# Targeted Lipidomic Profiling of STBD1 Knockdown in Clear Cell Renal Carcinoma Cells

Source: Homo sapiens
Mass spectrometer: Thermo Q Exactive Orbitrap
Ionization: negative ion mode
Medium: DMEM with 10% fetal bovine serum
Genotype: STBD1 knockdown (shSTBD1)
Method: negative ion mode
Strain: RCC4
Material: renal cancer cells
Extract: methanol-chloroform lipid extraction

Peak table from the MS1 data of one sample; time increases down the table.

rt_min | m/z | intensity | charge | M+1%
10.96 | 1002.711 | 1.3e5 | - | -
10.96 | 782.571 | 1.1e5 | 1 | 60
10.96 | 864.510 | 6.6e4 | 1 | 69
10.96 | 828.521 | 5.7e4 | - | -
10.96 | 896.510 | 4.4e4 | - | -
10.96 | 1071.458 | 2.8e4 | - | -
10.96 | 1011.490 | 2.6e4 | - | -
10.96 | 206.942 | 2.4e4 | - | -
10.96 | 208.065 | 2.0e4 | - | -
10.98 | 869.649 | 1.8e5 | 1 | 49
10.98 | 794.572 | 1.7e5 | 1 | 44
10.98 | 1016.505 | 1.5e5 | 1 | 43
10.98 | 1399.804 | 1.1e5 | 1 | 75
10.98 | 740.562 | 8.7e4 | 1 | 54
10.98 | 938.490 | 8.7e4 | 1 | 55
10.98 | 966.634 | 7.4e4 | 1 | 76
10.98 | 885.642 | 7.4e4 | - | -
10.98 | 1084.493 | 6.7e4 | 1 | 52
10.98 | 888.577 | 4.7e4 | - | -
10.98 | 1006.477 | 3.9e4 | 1 | 68
10.98 | 964.494 | 3.6e4 | - | -
10.98 | 1078.476 | 3.2e4 | - | -
10.98 | 1074.463 | 2.9e4 | - | -
10.98 | 250.981 | 2.5e4 | - | -
10.98 | 471.333 | 1.9e4 | - | -
11.01 | 920.639 | 1.2e5 | 1 | 55
11.01 | 805.648 | 8.4e4 | 1 | 66
11.01 | 974.533 | 5.0e4 | 1 | 63
11.01 | 994.601 | 3.3e4 | 1 | 57
11.01 | 1152.480 | 2.9e4 | - | -
11.01 | 910.615 | 2.6e4 | - | -
11.01 | 211.097 | 1.9e4 | - | -
11.01 | 267.848 | 1.3e4 | - | -
11.04 | 761.580 | 8.3e4 | - | -
11.04 | 690.546 | 3.4e4 | - | -
11.04 | 895.630 | 3.2e4 | - | -
11.04 | 1195.962 | 2.6e4 | - | -
11.04 | 811.529 | 2.5e4 | - | -
11.04 | 1104.557 | 2.3e4 | - | -
11.04 | 1042.522 | 2.2e4 | 1 | 69
11.04 | 1142.451 | 1.8e4 | - | -
11.04 | 1032.486 | 1.5e4 | - | -
11.04 | 485.349 | 1.4e4 | - | -
11.07 | 1036.570 | 4.7e4 | - | -
11.07 | 890.567 | 2.9e4 | 1 | 55
11.07 | 650.869 | 2.5e4 | - | -
11.07 | 1008.477 | 2.5e4 | - | -
11.07 | 988.628 | 1.9e4 | - | -
11.07 | 240.929 | 1.8e4 | - | -
11.07 | 1110.508 | 1.8e4 | - | -
11.07 | 231.918 | 1.8e4 | - | -
11.07 | 233.930 | 1.5e4 | - | -
11.07 | 309.208 | 1.2e4 | - | -
11.09 | 843.662 | 1.1e5 | 1 | 58
11.09 | 675.560 | 1.1e5 | - | -
11.09 | 1219.805 | 8.5e4 | 1 | 64
11.09 | 666.530 | 8.0e4 | - | -
11.09 | 857.676 | 5.4e4 | 1 | 40
11.09 | 229.874 | 5.1e4 | - | -
11.09 | 510.882 | 4.1e4 | - | -
11.09 | 822.566 | 3.9e4 | - | -
11.09 | 856.608 | 3.7e4 | - | -
11.09 | 693.547 | 3.0e4 | - | -
11.09 | 840.782 | 2.5e4 | - | -
11.09 | 958.550 | 2.2e4 | - | -
11.09 | 371.901 | 2.1e4 | - | -
11.09 | 217.865 | 1.9e4 | - | -
11.09 | 296.891 | 1.7e4 | - | -
11.09 | 873.569 | 1.5e4 | - | -
11.09 | 724.873 | 1.3e4 | - | -
11.12 | 716.561 | 1.6e5 | 1 | 40
11.12 | 864.575 | 4.6e4 | 1 | 57
11.12 | 892.644 | 4.2e4 | 1 | 65
11.12 | 911.655 | 3.3e4 | 1 | 46
11.12 | 784.548 | 3.1e4 | - | -
11.12 | 732.555 | 2.4e4 | - | -
11.12 | 229.920 | 2.3e4 | - | -
11.12 | 436.878 | 2.3e4 | - | -
11.12 | 1173.801 | 2.2e4 | - | -
11.12 | 279.857 | 2.0e4 | - | -
11.12 | 512.879 | 1.7e4 | - | -
11.12 | 852.536 | 1.6e4 | - | -
11.12 | 859.588 | 1.6e4 | - | -
11.12 | 718.857 | 1.4e4 | - | -
11.15 | 504.865 | 2.0e4 | - | -
11.15 | 964.788 | 1.9e4 | - | -
11.15 | 982.598 | 1.8e4 | - | -
11.15 | 898.580 | 1.5e4 | - | -
11.15 | 500.853 | 1.4e4 | - | -
11.15 | 241.108 | 1.3e4 | - | -
11.17 | 726.536 | 1.8e5 | 1 | 57
11.17 | 919.629 | 1.6e5 | - | -
11.17 | 680.543 | 8.9e4 | - | -
11.17 | 609.558 | 8.2e4 | 1 | 31
11.17 | 931.677 | 7.6e4 | 1 | 45
11.17 | 646.479 | 7.5e4 | - | -
11.17 | 648.477 | 6.4e4 | - | -
11.17 | 599.530 | 5.2e4 | - | -
11.17 | 820.611 | 4.5e4 | 1 | 57
11.17 | 987.617 | 3.0e4 | - | -
11.17 | 566.552 | 2.9e4 | - | -
11.17 | 982.539 | 2.3e4 | - | -
11.17 | 932.564 | 1.8e4 | - | -
11.17 | 1265.981 | 1.8e4 | - | -
11.17 | 857.612 | 1.7e4 | - | -
11.20 | 688.590 | 1.7e5 | 1 | 44
11.20 | 678.561 | 1.2e5 | 1 | 36
11.20 | 1132.773 | 1.0e5 | 1 | 55
11.20 | 802.575 | 9.0e4 | 1 | 59
11.20 | 1236.737 | 8.5e4 | 1 | 82
11.20 | 846.564 | 7.7e4 | 1 | 47
11.20 | 1382.741 | 7.2e4 | 1 | 73
11.20 | 1536.912 | 5.3e4 | 1 | 83
11.20 | 705.580 | 4.9e4 | - | -
11.20 | 914.612 | 4.8e4 | 1 | 37
11.20 | 1304.723 | 3.7e4 | 1 | 76
11.20 | 914.552 | 2.9e4 | - | -
11.20 | 766.708 | 2.1e4 | - | -
11.20 | 850.811 | 2.0e4 | - | -
11.20 | 257.939 | 1.5e4 | - | -
11.20 | 457.317 | 1.3e4 | - | -
11.23 | 872.639 | 1.2e5 | 1 | 57
11.23 | 820.549 | 1.1e5 | 1 | 50
11.23 | 884.600 | 8.1e4 | 1 | 45
11.23 | 888.535 | 4.5e4 | - | -
11.23 | 940.626 | 3.2e4 | - | -
11.23 | 638.574 | 3.0e4 | - | -
11.23 | 868.645 | 2.7e4 | - | -
11.23 | 878.513 | 2.7e4 | - | -
11.23 | 487.322 | 2.3e4 | - | -
11.23 | 628.545 | 1.8e4 | - | -
11.23 | 333.939 | 1.7e4 | - | -
11.23 | 926.571 | 1.3e4 | - | -
11.26 | 1220.750 | 1.7e5 | 1 | 71
11.26 | 1142.735 | 1.1e5 | - | -
11.26 | 894.660 | 7.2e4 | 1 | 67
11.26 | 896.643 | 7.1e4 | 1 | 62
11.26 | 1288.738 | 6.7e4 | - | -
11.26 | 916.620 | 6.2e4 | - | -
11.26 | 942.635 | 4.8e4 | - | -
11.26 | 952.587 | 3.0e4 | 1 | 84
11.26 | 1020.574 | 1.5e4 | - | -
11.26 | 468.897 | 1.5e4 | - | -
11.26 | 401.926 | 1.4e4 | - | -
11.28 | 870.629 | 1.5e5 | - | -
11.28 | 945.644 | 8.0e4 | 1 | 50
11.28 | 1333.834 | 6.7e4 | 1 | 76
11.28 | 682.600 | 4.5e4 | 1 | 59
11.28 | 910.655 | 4.0e4 | - | -
11.28 | 672.571 | 2.4e4 | - | -
11.28 | 867.800 | 1.6e4 | - | -
11.31 | 940.567 | 1.2e5 | 1 | 61
11.31 | 1008.554 | 6.8e4 | 1 | 59
11.31 | 1076.541 | 3.5e4 | 1 | 57
11.31 | 934.547 | 2.3e4 | - | -
11.31 | 1144.529 | 1.8e4 | - | -
11.31 | 376.904 | 1.6e4 | - | -
11.31 | 328.904 | 1.4e4 | - | -
11.31 | 432.866 | 1.4e4 | - | -
11.34 | 820.587 | 5.6e4 | - | -
11.34 | 862.551 | 3.6e4 | - | -
11.34 | 930.539 | 3.5e4 | - | -
11.34 | 918.558 | 3.4e4 | 1 | 61
11.34 | 1064.562 | 3.3e4 | 1 | 71
11.34 | 986.547 | 2.4e4 | - | -
11.34 | 243.953 | 2.2e4 | - | -
11.34 | 255.822 | 1.4e4 | - | -
11.34 | 443.866 | 1.3e4 | - | -
11.37 | 928.588 | 1.1e5 | 1 | 53
11.37 | 614.529 | 7.0e4 | - | -
11.37 | 996.575 | 6.2e4 | 1 | 47
11.37 | 850.571 | 4.6e4 | - | -
11.37 | 689.518 | 3.6e4 | - | -
11.37 | 1132.551 | 2.6e4 | - | -
11.37 | 646.857 | 2.4e4 | - | -
11.37 | 1054.536 | 2.2e4 | - | -
11.37 | 444.892 | 1.7e4 | - | -
11.37 | 664.590 | 1.4e4 | - | -
11.37 | 281.213 | 1.4e4 | - | -
11.37 | 315.834 | 1.3e4 | - | -
11.39 | 780.593 | 1.4e5 | 1 | 48
11.39 | 908.645 | 1.2e5 | 1 | 39
11.39 | 612.558 | 6.7e4 | - | -
11.39 | 857.646 | 5.9e4 | - | -
11.39 | 1012.560 | 3.1e4 | - | -
11.39 | 732.592 | 3.0e4 | - | -
11.39 | 265.851 | 2.0e4 | - | -
11.39 | 254.917 | 1.3e4 | - | -
11.42 | 954.601 | 1.4e5 | 1 | 50
11.42 | 862.655 | 1.2e5 | 1 | 58
11.42 | 1022.591 | 7.0e4 | 1 | 50
11.42 | 1246.766 | 6.8e4 | - | -
11.42 | 808.600 | 6.4e4 | 1 | 61
11.42 | 838.519 | 5.2e4 | 1 | 44
11.42 | 876.587 | 4.9e4 | 1 | 80
11.42 | 941.674 | 3.7e4 | - | -
11.42 | 758.606 | 2.8e4 | - | -
11.42 | 889.673 | 2.7e4 | - | -
11.42 | 1158.565 | 2.1e4 | - | -
11.42 | 922.660 | 2.0e4 | - | -
11.42 | 231.871 | 1.9e4 | - | -
11.42 | 367.907 | 1.8e4 | - | -
11.42 | 205.839 | 1.5e4 | - | -
11.42 | 317.952 | 1.5e4 | - | -
11.45 | 784.587 | 1.4e5 | 1 | 51
11.45 | 846.671 | 1.3e5 | 1 | 68
11.45 | 770.532 | 1.2e5 | 1 | 47
11.45 | 1090.578 | 5.0e4 | - | -
11.45 | 852.574 | 4.1e4 | 1 | 45
11.45 | 829.606 | 3.9e4 | - | -
11.45 | 826.560 | 3.9e4 | 1 | 63
11.45 | 890.552 | 3.2e4 | - | -
11.45 | 838.636 | 2.9e4 | - | -
11.45 | 882.628 | 2.6e4 | - | -
11.45 | 894.546 | 2.1e4 | - | -
11.45 | 958.538 | 1.9e4 | - | -
11.45 | 962.687 | 1.7e4 | - | -
11.45 | 502.138 | 1.5e4 | - | -
11.48 | 796.586 | 1.8e5 | 1 | 52
11.48 | 854.674 | 1.2e5 | 1 | 51
11.48 | 676.589 | 9.2e4 | 1 | 39
11.48 | 1033.717 | 8.3e4 | - | -
11.48 | 822.565 | 7.0e4 | 1 | 52
11.48 | 666.561 | 4.8e4 | - | -
11.48 | 1017.499 | 2.8e4 | - | -
11.48 | 871.664 | 2.4e4 | - | -
11.48 | 219.087 | 1.8e4 | - | -
11.48 | 239.165 | 1.6e4 | - | -
11.48 | 230.956 | 1.4e4 | - | -
11.48 | 233.930 | 1.3e4 | - | -
11.50 | 1074.684 | 1.1e5 | 1 | 64
11.50 | 813.541 | 9.3e4 | 1 | 45
11.50 | 1700.288 | 8.7e4 | 1 | 77
11.50 | 874.596 | 8.6e4 | 1 | 42
11.50 | 858.518 | 7.7e4 | 1 | 55
11.50 | 922.494 | 7.5e4 | 1 | 45
11.50 | 1220.687 | 7.4e4 | - | -
11.50 | 1458.129 | 6.3e4 | 1 | 54
11.50 | 822.603 | 5.8e4 | 1 | 49
11.50 | 994.493 | 5.2e4 | 1 | 56
11.50 | 990.482 | 5.0e4 | - | -
11.50 | 202.939 | 4.5e4 | - | -
11.50 | 1142.672 | 4.3e4 | 1 | 87
11.50 | 283.171 | 3.9e4 | - | -
11.50 | 1136.484 | 3.9e4 | 1 | 57
11.50 | 944.574 | 3.5e4 | 1 | 73
11.50 | 1101.701 | 3.4e4 | - | -
11.50 | 943.585 | 3.2e4 | - | -
11.50 | 791.559 | 2.9e4 | - | -
11.50 | 828.487 | 2.8e4 | - | -
11.50 | 829.490 | 2.4e4 | - | -
11.50 | 978.515 | 2.1e4 | - | -
11.50 | 842.541 | 2.1e4 | - | -
11.53 | 778.577 | 1.5e5 | 1 | 45
11.53 | 1000.509 | 1.3e5 | 1 | 48
11.53 | 854.507 | 1.2e5 | 1 | 51
11.53 | 926.506 | 8.9e4 | 1 | 51
11.53 | 1068.496 | 7.4e4 | 1 | 54
11.53 | 1480.108 | 5.5e4 | 1 | 74
11.53 | 848.515 | 4.4e4 | - | -
11.53 | 881.527 | 4.3e4 | 1 | 45
11.53 | 845.681 | 3.9e4 | - | -
11.53 | 910.528 | 3.8e4 | 1 | 50
11.53 | 1062.480 | 3.7e4 | 1 | 52
11.53 | 727.559 | 3.7e4 | - | -
11.53 | 1058.467 | 3.6e4 | - | -
11.53 | 942.580 | 3.2e4 | - | -
11.53 | 866.674 | 2.9e4 | - | -
11.53 | 766.578 | 2.8e4 | - | -
11.53 | 378.154 | 2.6e4 | - | -
11.53 | 867.676 | 2.6e4 | - | -
11.53 | 248.774 | 2.3e4 | - | -
11.53 | 1068.861 | 2.3e4 | - | -
11.53 | 987.475 | 2.3e4 | - | -
11.53 | 1055.464 | 2.1e4 | - | -
11.53 | 708.615 | 2.1e4 | - | -
11.53 | 489.278 | 1.8e4 | - | -
11.53 | 823.766 | 1.7e4 | - | -
11.53 | 243.124 | 1.6e4 | - | -
11.53 | 257.139 | 1.5e4 | - | -
11.53 | 203.941 | 1.5e4 | - | -
11.53 | 328.169 | 1.3e4 | - | -
11.56 | 944.704 | 1.3e5 | 1 | 44
11.56 | 1126.685 | 7.3e4 | 1 | 74
11.56 | 1048.668 | 5.2e4 | - | -
11.56 | 810.601 | 3.3e4 | 1 | 47
11.56 | 992.488 | 2.4e4 | - | -
11.56 | 249.174 | 2.1e4 | - | -
11.56 | 1130.469 | 2.1e4 | - | -
11.56 | 912.634 | 1.9e4 | - | -
11.58 | 1170.765 | 7.9e4 | - | -
11.58 | 762.519 | 1.6e4 | - | -
11.58 | 313.202 | 1.4e4 | - | -
11.58 | 281.249 | 1.2e4 | - | -
11.61 | 1248.782 | 1.2e5 | 1 | 73
11.61 | 772.548 | 1.1e5 | 1 | 40
11.61 | 656.516 | 9.4e4 | - | -
11.61 | 840.535 | 5.2e4 | - | -
11.61 | 647.485 | 5.0e4 | - | -
11.61 | 1316.769 | 3.4e4 | 1 | 68
11.61 | 908.523 | 3.0e4 | - | -
11.61 | 1051.609 | 3.0e4 | - | -
11.61 | 942.652 | 2.0e4 | - | -
11.61 | 237.108 | 1.8e4 | - | -
11.61 | 285.909 | 1.8e4 | - | -
11.61 | 279.857 | 1.7e4 | - | -
11.64 | 847.649 | 1.0e5 | 1 | 67
11.64 | 361.164 | 8.4e4 | 1 | 17
11.64 | 797.655 | 8.1e4 | 1 | 52
11.64 | 915.635 | 7.5e4 | 1 | 58
11.64 | 1129.626 | 6.2e4 | 1 | 56
11.64 | 983.623 | 4.7e4 | - | -
11.64 | 248.987 | 4.0e4 | - | -
11.64 | 1197.613 | 3.7e4 | 1 | 41
11.64 | 985.623 | 3.3e4 | - | -
11.64 | 248.984 | 3.2e4 | - | -
11.64 | 1055.621 | 3.0e4 | - | -
11.64 | 987.633 | 2.8e4 | 1 | 47
11.64 | 824.578 | 2.5e4 | - | -
11.64 | 893.609 | 2.4e4 | - | -
11.64 | 491.360 | 2.1e4 | - | -
11.64 | 1265.601 | 2.0e4 | - | -
11.64 | 257.939 | 1.6e4 | - | -
11.64 | 231.918 | 1.6e4 | - | -
11.64 | 248.991 | 1.4e4 | - | -
11.64 | 309.171 | 1.4e4 | - | -
11.64 | 299.961 | 1.4e4 | - | -
11.66 | 756.591 | 1.3e5 | 1 | 52
11.66 | 1061.638 | 9.5e4 | 1 | 69
11.66 | 1223.768 | 3.4e4 | - | -
11.66 | 1119.595 | 2.2e4 | - | -
11.66 | 1123.609 | 2.1e4 | - | -
11.66 | 325.863 | 2.0e4 | - | -
11.66 | 241.946 | 1.6e4 | - | -
11.66 | 934.653 | 1.6e4 | - | -
11.66 | 209.082 | 1.6e4 | - | -
11.66 | 891.553 | 1.5e4 | - | -
11.66 | 307.852 | 1.3e4 | - | -
11.69 | 899.648 | 1.8e5 | 1 | 51
11.69 | 934.537 | 1.2e5 | 1 | 53
11.69 | 1084.713 | 9.9e4 | - | -
11.69 | 682.532 | 9.3e4 | - | -
11.69 | 967.635 | 7.3e4 | - | -
11.69 | 673.501 | 5.2e4 | 1 | 59
11.69 | 856.524 | 4.9e4 | 1 | 46
11.69 | 912.594 | 3.0e4 | - | -
11.69 | 928.520 | 2.9e4 | - | -
11.69 | 815.554 | 2.8e4 | - | -
11.69 | 1070.507 | 2.7e4 | - | -
11.69 | 873.622 | 2.5e4 | - | -
11.69 | 960.595 | 2.4e4 | - | -
11.69 | 1052.612 | 2.1e4 | - | -
11.69 | 1138.499 | 2.0e4 | - | -
11.69 | 822.637 | 1.9e4 | - | -
11.69 | 883.540 | 1.3e4 | - | -
11.69 | 343.249 | 1.3e4 | - | -
11.72 | 902.611 | 6.2e4 | 1 | 48
11.72 | 1002.521 | 5.3e4 | 1 | 51
11.72 | 970.598 | 3.5e4 | 1 | 52
11.72 | 889.621 | 2.7e4 | - | -
11.72 | 924.510 | 2.6e4 | 1 | 73
11.72 | 868.597 | 2.4e4 | - | -
11.72 | 1103.610 | 2.4e4 | - | -
11.72 | 957.607 | 2.1e4 | - | -
11.72 | 335.891 | 2.0e4 | - | -
11.72 | 902.566 | 1.6e4 | - | -
11.72 | 996.507 | 1.5e4 | - | -
11.72 | 914.598 | 1.3e4 | - | -
11.74 | 1192.796 | 5.4e4 | - | -
11.74 | 626.574 | 4.0e4 | - | -
11.74 | 1035.623 | 3.5e4 | - | -
11.74 | 847.612 | 3.4e4 | 1 | 37
11.74 | 225.897 | 2.9e4 | - | -
11.74 | 850.611 | 2.7e4 | 1 | 75
11.74 | 936.671 | 2.4e4 | - | -
11.77 | 709.544 | 1.5e5 | 1 | 41
11.77 | 928.628 | 1.3e5 | 1 | 55
11.77 | 708.548 | 3.4e4 | - | -
11.77 | 699.516 | 3.1e4 | - | -
11.77 | 716.561 | 2.4e4 | - | -
11.77 | 918.597 | 2.1e4 | - | -
11.77 | 217.865 | 2.0e4 | - | -
11.77 | 373.224 | 1.6e4 | - | -
11.77 | 1038.585 | 1.6e4 | - | -
11.77 | 1189.770 | 1.4e4 | 1 | 111
11.77 | 776.546 | 1.4e4 | - | -
11.80 | 1166.780 | 1.3e5 | 1 | 62
11.80 | 769.624 | 1.2e5 | 1 | 47
11.80 | 996.615 | 6.0e4 | - | -
11.80 | 910.659 | 5.0e4 | 1 | 38
11.80 | 1234.766 | 3.0e4 | - | -
11.80 | 1022.633 | 3.0e4 | 1 | 63
11.80 | 306.938 | 2.7e4 | - | -
11.80 | 1064.602 | 2.6e4 | - | -
11.80 | 883.693 | 2.0e4 | - | -
11.80 | 1132.588 | 2.0e4 | - | -
11.80 | 806.589 | 1.9e4 | - | -
11.80 | 1090.620 | 1.5e4 | - | -
11.82 | 954.644 | 6.5e4 | 1 | 67
11.82 | 215.868 | 2.6e4 | - | -
